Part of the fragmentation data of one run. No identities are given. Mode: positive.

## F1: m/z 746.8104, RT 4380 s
strong (>30%): 183.9801 605.6126 728.8812 729.8226
medium (5-30%): 711.8715
weak (<5%): 185.0784 254.2753 269.2465 275.1625 337.3257 353.1395 379.3144 382.8866 424.4639 477.4311 489.4827 506.5763 533.5303 613.9014 648.9251 672.8148 686.7438 701.3232 703.6830 704.6538 710.6302 715.3491 716.8913

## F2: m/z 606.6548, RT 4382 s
strong (>30%): 588.6848 589.7722
medium (5-30%): 267.2315 294.3370 300.3427 340.4235
weak (<5%): 551.4647

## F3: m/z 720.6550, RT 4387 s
strong (>30%): 184.0733
medium (5-30%): 356.3885 608.6353
weak (<5%): 124.9996 142.8618 144.0491 161.0106 256.8427 305.8252 338.3765 351.2296 352.2363 358.8235 394.7410 454.6631 535.0019 543.2495 554.6898 590.6284 624.5441 636.7973

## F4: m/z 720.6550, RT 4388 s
strong (>30%): 183.9684 369.3381 370.3830 371.3520 703.7255
medium (5-30%): 353.2652 579.7435 590.7839 608.7766 660.7556 702.7220
weak (<5%): 193.1349 220.2133 260.2745 272.2653 351.3700 465.5381 468.4567 482.4250 579.1077 594.5718 595.5115 647.6785 662.6061 674.9153 684.6931 685.6230 688.8464

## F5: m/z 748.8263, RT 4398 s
strong (>30%): 184.0039 381.3344
medium (5-30%): 364.3174 730.8337 731.8879
weak (<5%): 184.8904 385.3998 506.5749 510.6625 525.1600 552.8052 554.4944 607.7765 688.8279 712.8580 713.8155

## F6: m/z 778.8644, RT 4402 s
strong (>30%): 654.6147
medium (5-30%): 97.1009 146.9821 184.0734 300.3239 356.3891 387.2886 655.6192
weak (<5%): 111.1165 170.9476 260.7774 287.9999 297.0304 344.0948 381.7765 452.2602 495.7522 532.3533 651.8074

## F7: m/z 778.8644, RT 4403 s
strong (>30%): 654.7510 761.8916
medium (5-30%): 387.2973 392.3625 507.6068 637.7326 655.7378 743.8619 760.8220
weak (<5%): 155.1122 169.0669 184.1267 186.0442 240.2347 254.2950 268.2145 371.4429 390.3734 393.4019 522.8881 535.6814 580.7835 718.7078 720.5595 732.8555 734.4594 743.0441 762.5384

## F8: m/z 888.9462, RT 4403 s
strong (>30%): 184.0732 580.6379
medium (5-30%): 95.0851 186.7839 191.8469 276.7207 300.3250 301.2418 321.8941 351.0556 506.8023 593.1287 604.6484 745.0263

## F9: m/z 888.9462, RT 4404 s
strong (>30%): 854.0630 871.0453 872.0392
medium (5-30%): 255.2022 367.3838 451.5516 564.6873 580.7532 604.8177 618.8496 776.0636 829.0100 829.9872 830.8990 836.1155
weak (<5%): 184.0803 227.2243 241.2297 309.1051 339.4084 423.2892 493.7525 592.8983 605.9155 815.3788 844.0299 857.0296 858.0828

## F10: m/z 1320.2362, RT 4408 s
strong (>30%): 736.8205 737.8558 1302.5050
medium (5-30%): 671.9728 675.7148 681.8376 694.7422 709.7021 711.6639 712.8561 717.4541 810.8400 946.1617 1053.2694 1066.1531 1119.0355 1120.3462 1204.3678 1246.3856 1249.2151 1258.5474 1259.6277 1260.8568 1274.6498 1285.1918 1301.4711 1303.3715 1313.4369

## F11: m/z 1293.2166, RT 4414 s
strong (>30%): 1234.4465 1258.1848 1276.2158
medium (5-30%): 351.3932 489.5074 565.7349 635.4587 653.9410 666.8344 786.7933 821.8842 839.9182 844.7773 884.8772 1028.0509 1040.9559 1041.6680 1106.2762 1108.3434 1186.3673 1198.4413 1219.4186 1227.8807 1242.8621 1246.5690 1265.3597 1275.4185 1277.1156

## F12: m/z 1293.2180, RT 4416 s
strong (>30%): 666.7467 1041.8149 1205.4349 1233.3768 1274.4330 1275.4941
medium (5-30%): 528.4097 570.8470 654.6063 680.7792 683.0213 712.4020 873.5355 897.1473 962.2961 1057.7822 1135.2084 1139.1759 1142.2883 1151.3760 1153.4403 1201.7062 1229.2754 1230.5552 1235.2800 1238.2365 1257.4928 1285.0347

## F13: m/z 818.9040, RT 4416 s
strong (>30%): 818.9063
medium (5-30%): 562.6293
weak (<5%): 184.0738 506.5666 507.5698 534.5979 535.6011 563.6326 566.6241 590.6605 591.6642 800.8969 801.9004 802.9000

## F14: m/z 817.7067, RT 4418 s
strong (>30%): 184.0734
medium (5-30%): 124.9998 185.0768 186.0777
weak (<5%): 98.9838

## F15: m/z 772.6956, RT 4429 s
strong (>30%): 184.0733
weak (<5%): 95.0853 97.1010 109.1008 123.1165 125.0006 137.1332 171.0785 212.1382 212.1535 337.1909 369.3474 503.5440 504.5504 744.8083

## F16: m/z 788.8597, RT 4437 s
strong (>30%): 184.0065
medium (5-30%): 184.9670 770.8399 771.8920
weak (<5%): 504.4290 524.4824 552.7695 603.5789 746.7483 752.8214 753.8979

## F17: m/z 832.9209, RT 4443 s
strong (>30%): 832.9205
medium (5-30%): 184.0733 520.5803 576.6436 590.6588 814.9106
weak (<5%): 117.9935 124.9991 133.1037 185.0781 261.3273 273.7362 282.3132 296.3315 352.3941 371.2498 506.5651 524.5746 534.5947 548.6081 562.6279 594.6528 618.6859 627.3190 648.8478 827.6228

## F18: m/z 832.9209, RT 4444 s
strong (>30%): 814.9603 816.0096
medium (5-30%): 184.0515 355.1944 520.7185 535.5402 590.8885 773.7179
weak (<5%): 225.2080 521.7310 538.8770 547.7124 548.8065 561.6322 563.3625 576.5590 577.4302 619.0847 691.8523 774.7625 812.9926

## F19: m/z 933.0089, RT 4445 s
strong (>30%): 898.0478 916.0482
medium (5-30%): 661.7538 880.1541 896.7763 914.9146
weak (<5%): 325.2668 367.3724 547.4910 567.4431 608.8892 675.5691 689.8662 703.0339 732.7183 801.3644 840.1784 848.8876 852.1710 857.2554 858.1199 872.8264 873.8098 874.8368 899.1496 903.2551 916.9396 923.4058

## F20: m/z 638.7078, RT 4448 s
strong (>30%): 619.8925
medium (5-30%): 620.8828

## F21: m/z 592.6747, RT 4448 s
strong (>30%): 592.6751
weak (<5%): 356.3894

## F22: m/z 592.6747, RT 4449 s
strong (>30%): 592.2215 592.8873

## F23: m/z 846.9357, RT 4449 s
strong (>30%): 846.9362
medium (5-30%): 590.6602
weak (<5%): 534.5980 535.6008 562.6288 576.6443 591.6640 592.6663 594.6556 828.9278 829.9302 830.9343

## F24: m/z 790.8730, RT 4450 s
strong (>30%): 184.0733 790.8735
medium (5-30%): 185.0770
weak (<5%): 124.9998 186.0779 300.3259 356.3911 534.5953 592.6725 772.8611

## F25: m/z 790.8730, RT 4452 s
strong (>30%): 184.0054 592.8845 772.8958 773.9841
medium (5-30%): 185.0788 534.7408 605.6955 649.6893 650.6943 732.8207 747.7615 754.9729
weak (<5%): 367.7145 435.4642 506.7914 519.5846 535.7372 547.5631 552.8335 591.5267 593.7477 608.8652 663.7762 667.5848 703.8836 730.7350 748.9865 755.9021

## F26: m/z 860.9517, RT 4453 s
strong (>30%): 843.3451 844.0685
medium (5-30%): 842.2473
weak (<5%): 167.2098 169.1256 182.9905 197.1574 237.1007 239.1015 277.0422 281.2747 442.1982 552.8647 562.8375 563.6606 566.9498 575.8372 587.8022 589.6659 604.3085 719.9499 762.8947 800.9996 801.7329 802.8223 816.6879 825.2120 829.2928

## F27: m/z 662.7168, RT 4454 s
strong (>30%): 607.4555 644.7982 645.7697
medium (5-30%): 352.4077 551.3867

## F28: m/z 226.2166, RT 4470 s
strong (>30%): 166.0804 208.1714 209.1324
medium (5-30%): 72.0370 100.0712 123.1524 137.0921 140.1628 153.0375 154.1505 154.9919 167.1835 168.1307 169.1347 181.1237 184.1110
weak (<5%): 69.0540 94.0799 110.0181 128.0441 141.1152 150.0670 183.2286 190.1668 191.2250 196.1220 197.1044 205.9975

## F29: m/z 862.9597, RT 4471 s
strong (>30%): 804.7969 845.1178 846.0697
medium (5-30%): 495.3661 563.6642 591.7657 803.4866 844.2202
weak (<5%): 168.1676 183.1593 184.2144 211.2152 312.8183 478.6764 549.3327 562.8184 575.7225 577.7889 590.8137 606.9176 607.9043 644.8763 662.8234 741.9008 774.8921 801.8500 817.2396 830.9927

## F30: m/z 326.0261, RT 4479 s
strong (>30%): 265.9868 266.9910 308.2444
medium (5-30%): 123.0697 200.0169 248.2257 263.2970 268.1507 269.3102 290.3103 307.3556 309.1798
weak (<5%): 135.1532 151.0948 183.0493 193.1813 195.2067 211.0676 221.2566 223.2448 236.1568 240.2876 251.2661 253.2380 265.1436 281.1728 283.2731 317.2475

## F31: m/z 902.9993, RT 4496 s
strong (>30%): 184.0734 902.9952
medium (5-30%): 100.9938 111.0852 111.1167 112.0599 185.0788 216.0056 242.1853 272.1257 282.7041 292.8535 355.3978 426.9103 603.5252 748.4756

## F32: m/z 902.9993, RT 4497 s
strong (>30%): 885.4868 886.1282
medium (5-30%): 603.7354 884.4368
weak (<5%): 184.0658 195.2329 197.1885 211.2199 223.2451 251.2425 263.2922 267.3288 293.3169 309.3083 575.6924 594.8001 601.7446 617.5903 633.8572 646.8647 656.4398 767.5185 780.1553 787.2533 843.0073 843.7511 844.7360 845.8451

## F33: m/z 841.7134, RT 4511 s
strong (>30%): 184.0040 823.8378
medium (5-30%): 781.2974 782.7270
weak (<5%): 255.1028 463.4814 516.7141 517.7198 521.3842 533.5801 545.8006 571.5236 575.6273 581.8231 658.7168 683.9221 730.2259 742.9473 750.9972 756.5877 763.5557 764.8616 781.9129 783.5858 796.2159 812.7751 820.0475 824.9581

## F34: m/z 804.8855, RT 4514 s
strong (>30%): 300.3503 787.0282 788.0460
medium (5-30%): 272.2761 296.3315 301.3576 328.4072 680.8441 681.8553
weak (<5%): 184.0754 745.5993 788.7936

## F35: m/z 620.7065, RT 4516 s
strong (>30%): 619.6943 620.7047
weak (<5%): 620.3469 620.4393 620.4840 620.5288 620.8890 620.9245 620.9764 621.0173

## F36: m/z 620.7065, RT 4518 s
strong (>30%): 603.6171

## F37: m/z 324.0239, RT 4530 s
strong (>30%): 264.0031 264.9872
medium (5-30%): 222.9768
weak (<5%): 205.9741

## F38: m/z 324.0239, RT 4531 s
strong (>30%): 264.0337 265.1156 305.3752 306.3098 307.3007
medium (5-30%): 95.1220 161.1918 162.1825 180.1454 208.2541 225.1859 229.2097 238.2498 250.2586 266.3340 270.2210 280.9873 282.3474 288.3071 292.2088
weak (<5%): 95.9983 109.1404 192.2355 194.7700 202.1350 222.2006 235.1980 267.1961

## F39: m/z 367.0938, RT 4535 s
strong (>30%): 309.0630 340.1659 349.3036
medium (5-30%): 307.1894 308.2847 321.2659 348.3363
weak (<5%): 109.0482 123.1556 135.0858 137.0712 153.1408 171.0050 181.0762 197.1390 205.2259 213.1733 219.1621 223.2308 237.0964 238.1865 247.1899 265.3295 278.6989 293.1909 302.2721 323.2693 339.1990

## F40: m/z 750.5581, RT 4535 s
strong (>30%): 184.0733
medium (5-30%): 185.0765 186.0774 387.2884
weak (<5%): 213.1406 326.7187 403.2134 436.8043 452.5024 498.4528 577.1978 626.5829

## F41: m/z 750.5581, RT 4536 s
strong (>30%): 184.0707 364.4119 390.3866 626.8209 732.8949
medium (5-30%): 185.1094 241.1332 325.7090 361.4020 366.4508 392.3508 493.6660 518.7034 605.7842 609.7308 632.9108 660.7163 670.5168 674.3951 690.6466 714.9841 718.8364 733.8821 741.9458 742.5752
weak (<5%): 529.4813 604.6736 662.9683

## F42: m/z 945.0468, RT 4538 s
strong (>30%): 926.8791 928.0430
medium (5-30%): 636.8411 782.7320 885.8951 886.9852
weak (<5%): 211.2577 247.1339 253.2955 397.2318 401.3994 492.4614 637.8016 640.6005 643.4470 646.7950 789.8922 811.7100 824.0687 871.2436 881.9844 884.8369 901.2038 903.1025 908.9054 910.2320 915.6133 936.4636

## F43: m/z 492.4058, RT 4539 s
strong (>30%): 447.5101 474.4940 475.5439
medium (5-30%): 405.2242 415.4597 432.3644 434.3046 446.6687 484.0446
weak (<5%): 212.0332 248.2804 269.3098 286.3183 289.0164 325.3365 352.3333 369.3913 377.1722 379.8083 401.4204 404.3458 413.1560 417.4835 433.4055 435.4956 450.4378 481.0569 483.4104

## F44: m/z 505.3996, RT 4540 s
strong (>30%): 487.5463 488.4649
medium (5-30%): 183.0413 227.0804 343.3691 357.3578 375.3495 417.3553 437.2952 442.3900 445.4423 447.3540 462.1912 469.3560 489.4048 496.0971 497.0510 499.5007
weak (<5%): 139.0564 153.1440 209.1089 212.1008 223.2090 305.3597 365.3439 429.4391 433.3966 486.4904

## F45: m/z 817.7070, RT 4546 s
strong (>30%): 184.0035
medium (5-30%): 185.0094 186.0088 799.7711
weak (<5%): 686.9205 757.8827 800.7148

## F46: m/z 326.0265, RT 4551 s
strong (>30%): 265.9849 267.0334 308.2469
medium (5-30%): 132.1481 269.2880 284.1169 291.3058 307.3075 309.2898
weak (<5%): 69.0973 95.0500 97.9886 121.0737 123.0244 139.9864 141.1762 151.0307 171.1013 182.0773 208.1804 210.9668 227.1616 251.1598 263.2660 264.3198 268.1508 270.2353 279.2523

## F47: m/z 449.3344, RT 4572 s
strong (>30%): 142.1658 290.0515 291.1308 431.4556
medium (5-30%): 85.0937 100.0523 141.1390 308.3617 309.1776 389.3592 391.2808 432.3921 433.2782 441.1722
weak (<5%): 99.0901 143.1160 148.9833 169.1989 179.0872 221.2812 259.0119 281.1541 299.2916 375.4253 399.4814 407.3963 413.4165 440.1304

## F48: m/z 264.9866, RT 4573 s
strong (>30%): 222.9770 223.9782 224.9789 264.9864
medium (5-30%): 221.9929 247.9716
weak (<5%): 132.1383 133.1413 241.9877 248.9731 251.9857

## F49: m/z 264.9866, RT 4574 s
strong (>30%): 132.0974 133.0965 247.1901
medium (5-30%): 71.8834 95.0594 121.0845 149.0131 151.1603 173.1589 177.2016 180.1976 181.1350 183.0645 201.1722 205.1198 207.1079 223.2027 229.2293 246.3026 248.1718
weak (<5%): 122.9705 137.1306 182.1920 191.0944 209.1498 221.1709 222.1467 238.2007

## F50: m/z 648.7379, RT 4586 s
strong (>30%): 647.9446 648.8890

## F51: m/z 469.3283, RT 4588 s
strong (>30%): 329.2632 409.4237 430.5216 451.2752 452.3727 460.3305
medium (5-30%): 213.1208 330.2264 339.3598 351.3445 361.3490 381.3639 382.3079 410.3453 411.3391 412.1976 425.2580 427.3872 442.2240 461.1412 463.7304
weak (<5%): 311.3755 315.3230 349.3638 383.3552 391.4686 395.4374 433.3773

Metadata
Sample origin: Homo sapiens
Instrument: LTQ Orbitrap Velos
Study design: Primary human lung fibroblasts were infected with recombinant MERS coronavirus (icMERS-CoV) or mock-infected, and cells were collected over a 0 to 48 h time course for lipidomics. The design compares infected with time-matched mock cells, with five replicates per condition.
Time: 0 h
Material: primary lung fibroblasts
Method: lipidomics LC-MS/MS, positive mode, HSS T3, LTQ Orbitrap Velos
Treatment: icMERS-CoV infection
Dataset: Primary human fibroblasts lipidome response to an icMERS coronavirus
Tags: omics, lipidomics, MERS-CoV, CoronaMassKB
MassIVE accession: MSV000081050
